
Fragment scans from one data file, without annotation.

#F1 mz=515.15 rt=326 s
1) 93.03; 999
2) 137.02; 370
3) 220.23; 42
4) 252.14; 36
5) 89.22; 36
6) 78.93; 34
7) 140.94; 33
8) 406.95; 33
9) 77.80; 32
10) 73.61; 32

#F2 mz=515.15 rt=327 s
1) 137.02; 999
2) 93.03; 383
3) 151.04; 112
4) 70.99; 41
5) 471.32; 39
6) 269.46; 35
7) 220.22; 35
8) 188.88; 35
9) 158.06; 34
10) 54.46; 29

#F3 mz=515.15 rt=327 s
1) 93.03; 999
2) 137.02; 397
3) 68.23; 80
4) 75.28; 78
5) 220.23; 78
6) 265.32; 71
7) 75.95; 71
8) 53.47; 69
9) 80.99; 67
10) 60.67; 65

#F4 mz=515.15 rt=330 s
1) 471.31; 999
2) 479.17; 130
3) 137.02; 106
4) 215.36; 47
5) 151.04; 25
6) 117.82; 11

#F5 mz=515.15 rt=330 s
1) 471.31; 999
2) 137.02; 240
3) 427.32; 66
4) 93.03; 40
5) 151.04; 34
6) 220.24; 17
7) 174.95; 15
8) 479.17; 11
9) 322.18; 11

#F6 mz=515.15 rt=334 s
1) 137.02; 999
2) 220.24; 408
3) 125.16; 202
4) 193.12; 191
5) 477.43; 184
6) 380.77; 184
7) 76.91; 176
8) 101.73; 165

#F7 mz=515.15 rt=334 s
1) 93.03; 999
2) 220.24; 474
3) 90.11; 289
4) 112.84; 280
5) 367.83; 271
6) 183.62; 268
7) 74.06; 252
8) 68.19; 246

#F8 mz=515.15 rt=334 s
1) 215.37; 999
2) 137.02; 939
3) 304.29; 164
4) 123.01; 135
5) 51.00; 134
6) 337.13; 134
7) 247.97; 129
8) 135.69; 127
9) 254.19; 126

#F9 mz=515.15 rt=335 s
1) 137.02; 999
2) 220.23; 285
3) 102.37; 273
4) 246.29; 265
5) 93.03; 252
6) 77.63; 239
7) 83.56; 217
8) 80.41; 205

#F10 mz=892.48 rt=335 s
1) 215.38; 999
2) 832.64; 135
3) 240.54; 132
4) 62.33; 120
5) 445.10; 120
6) 127.22; 119
7) 132.69; 105
8) 78.83; 105

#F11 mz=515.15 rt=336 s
1) 93.03; 999
2) 220.24; 679
3) 467.85; 469
4) 219.65; 452
5) 100.22; 421
6) 145.51; 412
7) 51.26; 409
8) 175.31; 408
9) 88.33; 402
10) 52.98; 399

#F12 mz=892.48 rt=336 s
1) 215.38; 999
2) 304.28; 182
3) 430.20; 167
4) 168.23; 149
5) 102.62; 132
6) 72.99; 123
7) 167.91; 120
8) 96.35; 117
9) 79.69; 115

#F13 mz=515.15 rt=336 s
1) 137.02; 999
2) 220.24; 328
3) 174.96; 310
4) 191.55; 273
5) 96.28; 270
6) 146.54; 251
7) 349.56; 238
8) 93.03; 238
9) 102.56; 199
10) 55.95; 195

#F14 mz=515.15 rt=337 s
1) 220.25; 999
2) 146.96; 746
3) 220.23; 736
4) 93.03; 626
5) 124.75; 623
6) 67.41; 552
7) 186.61; 550
8) 64.98; 522
9) 199.68; 511
10) 80.68; 502

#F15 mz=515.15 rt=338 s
1) 215.38; 999
2) 215.35; 941
3) 137.02; 560
4) 174.96; 390
5) 304.29; 342
6) 88.84; 275
7) 88.23; 274
8) 70.28; 257

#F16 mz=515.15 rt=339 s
1) 137.02; 999
2) 136.89; 298
3) 174.96; 297
4) 220.23; 283
5) 57.97; 262
6) 504.32; 247
7) 53.07; 246
8) 75.26; 239
9) 220.25; 228

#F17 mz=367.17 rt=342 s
1) 269.19; 999
2) 83.05; 872
3) 257.19; 825
4) 251.18; 272
5) 220.23; 262
6) 259.21; 246
7) 57.03; 225
8) 201.13; 222
9) 287.20; 216
10) 117.57; 206
11) 133.22; 203
12) 69.03; 201
13) 243.17; 199
14) 83.42; 192
15) 62.54; 186
16) 98.72; 186
17) 57.92; 179
18) 55.13; 178
19) 115.50; 163
20) 65.80; 159

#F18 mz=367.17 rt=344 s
1) 287.20; 999
2) 259.21; 392
3) 257.19; 200
4) 269.19; 191
5) 226.62; 95
6) 112.33; 93
7) 213.70; 83
8) 62.85; 80
9) 59.33; 79

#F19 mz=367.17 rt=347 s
1) 83.05; 999
2) 173.03; 294
3) 165.46; 262
4) 220.24; 256
5) 69.06; 253
6) 253.92; 250
7) 217.74; 240
8) 58.07; 236
9) 72.25; 223
10) 80.56; 219

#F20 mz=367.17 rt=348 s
1) 83.05; 999
2) 220.24; 990
3) 220.22; 953
4) 71.64; 932
5) 67.42; 823
6) 52.11; 772
7) 80.17; 700
8) 60.08; 643

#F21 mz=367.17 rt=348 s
1) 287.20; 999
2) 83.05; 639
3) 69.84; 452
4) 196.36; 451
5) 121.41; 435
6) 149.39; 430
7) 54.94; 404
8) 136.31; 383
9) 55.63; 357

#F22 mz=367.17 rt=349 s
1) 220.23; 999
2) 211.08; 829
3) 77.23; 734
4) 82.95; 731
5) 224.24; 716
6) 82.58; 689
7) 187.77; 669
8) 83.34; 664
9) 98.02; 637

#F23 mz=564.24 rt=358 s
1) 215.14; 999
2) 215.12; 496
3) 250.28; 226
4) 157.13; 220
5) 138.99; 211
6) 126.58; 198
7) 150.61; 196
8) 142.21; 180
